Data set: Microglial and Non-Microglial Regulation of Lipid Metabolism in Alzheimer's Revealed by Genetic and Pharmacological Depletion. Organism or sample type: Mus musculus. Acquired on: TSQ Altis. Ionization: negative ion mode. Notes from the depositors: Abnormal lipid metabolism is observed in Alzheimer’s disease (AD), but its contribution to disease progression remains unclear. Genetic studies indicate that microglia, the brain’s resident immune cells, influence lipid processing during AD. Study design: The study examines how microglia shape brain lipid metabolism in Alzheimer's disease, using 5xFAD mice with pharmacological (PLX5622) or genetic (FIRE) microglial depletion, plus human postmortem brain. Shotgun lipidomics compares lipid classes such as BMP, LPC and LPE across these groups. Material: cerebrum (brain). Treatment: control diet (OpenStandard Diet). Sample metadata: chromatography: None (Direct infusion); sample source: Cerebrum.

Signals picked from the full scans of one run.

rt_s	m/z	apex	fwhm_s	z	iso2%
1	922.4	7.7e4	2	-	-
1	894.7	7.6e4	2	-	-
1	715.7	3.8e4	4	-	-
2	958.3	3.3e4	4	-	-
2	969.8	2.4e4	3	-	-
2	973.6	2.3e4	3	-	-
2	966.3	4.7e4	2	-	-
2	603.3	4.5e4	4	-	-
2	699.4	3.9e4	4	-	-
3	619.1	4.2e4	2	-	-
3	660.4	3.3e4	4	-	-
3	712.8	3.1e4	3	-	-
3	610.2	3.0e4	4	-	-
3	725.4	9.7e4	4	-	-
3	729.5	8.4e4	9	-	-
3	734.7	7.6e4	2	-	-
3	741.4	6.7e4	3	-	-
3	735.5	6.7e4	3	-	-
3	554.3	6.2e4	2	-	-
3	738.6	6.0e4	4	-	-
3	733.3	5.9e4	2	-	-
3	731.5	3.9e4	2	-	-
3	732.2	3.5e4	8	-	-
3	734.0	3.1e4	3	-	-
3	618.2	2.9e4	4	-	-
4	842.3	5.2e4	4	-	-
4	581.7	5.1e4	2	-	-
4	717.6	4.9e4	7	-	-
4	570.9	3.9e4	3	-	-
4	825.8	3.8e4	3	-	-
4	526.7	3.7e4	2	-	-
4	995.5	3.6e4	5	-	-
4	783.0	3.3e4	3	-	-
4	942.2	2.9e4	4	-	-
4	997.9	1.4e4	5	-	-
4	531.2	1.4e5	4	-	-
4	533.0	1.0e5	3	-	-
4	535.4	1.0e5	3	-	-
4	519.3	8.4e4	3	-	-
4	529.5	7.8e4	3	-	-
4	524.9	7.3e4	11	-	-
4	533.7	7.3e4	5	-	-
4	536.1	6.8e4	3	-	-
4	960.5	6.0e4	4	-	-
4	530.0	4.8e4	3	-	-
4	506.2	4.2e4	5	-	-
4	609.4	3.5e4	4	-	-
4	967.8	2.7e4	8	-	-
4	988.3	2.6e4	4	-	-
4	948.3	2.4e4	2	-	-
5	748.3	7.1e4	3	-	-
5	891.5	6.9e4	2	-	-
5	688.6	6.0e4	15	-	-
5	614.7	5.4e4	8	-	-
5	986.7	3.8e4	3	-	-
5	702.9	3.6e4	3	-	-
5	607.7	3.5e4	2	-	-
5	574.4	3.0e4	4	-	-
5	978.5	3.0e4	4	1	-
5	635.6	2.3e4	2	-	-
5	701.6	1.1e5	2	-	-
5	719.5	6.2e4	2	-	-
5	777.5	5.5e4	6	-	-
5	941.7	5.4e4	2	-	-
5	697.6	4.2e4	5	-	-
5	943.2	4.0e4	3	-	-
5	853.2	4.0e4	4	-	-
5	636.8	3.9e4	7	-	-
5	553.2	3.9e4	7	-	-
5	965.0	3.7e4	4	-	-
5	938.8	3.5e4	5	1	-
5	903.9	2.9e4	3	-	-
5	707.1	2.6e4	3	-	-
6	673.2	6.5e4	4	-	-
6	813.5	6.3e4	3	-	-
6	568.3	6.0e4	6	-	-
6	528.3	5.5e4	3	-	-
6	596.9	5.3e4	3	-	-
6	907.7	5.2e4	9	-	-
6	856.2	4.4e4	9	-	-
6	648.5	3.8e4	3	-	-
6	507.5	3.7e4	7	-	-
6	612.5	3.6e4	3	-	-
6	980.2	3.6e4	6	-	-
6	956.2	3.2e4	3	-	-
6	646.3	8.8e4	4	-	-
6	638.4	7.8e4	2	-	-
6	635.3	7.8e4	2	-	-
6	642.2	6.0e4	4	-	-
6	637.4	5.8e4	6	-	-
6	644.2	4.7e4	3	-	-
6	645.1	4.2e4	4	-	-
6	917.6	3.8e4	4	-	-
6	989.8	3.0e4	5	-	-
6	913.9	2.9e4	2	-	-
6	951.0	2.8e4	2	-	-
6	630.9	2.5e4	4	-	-
6	926.1	2.3e4	4	-	-
6	933.9	2.2e4	4	-	-
6	955.9	1.6e4	5	-	-
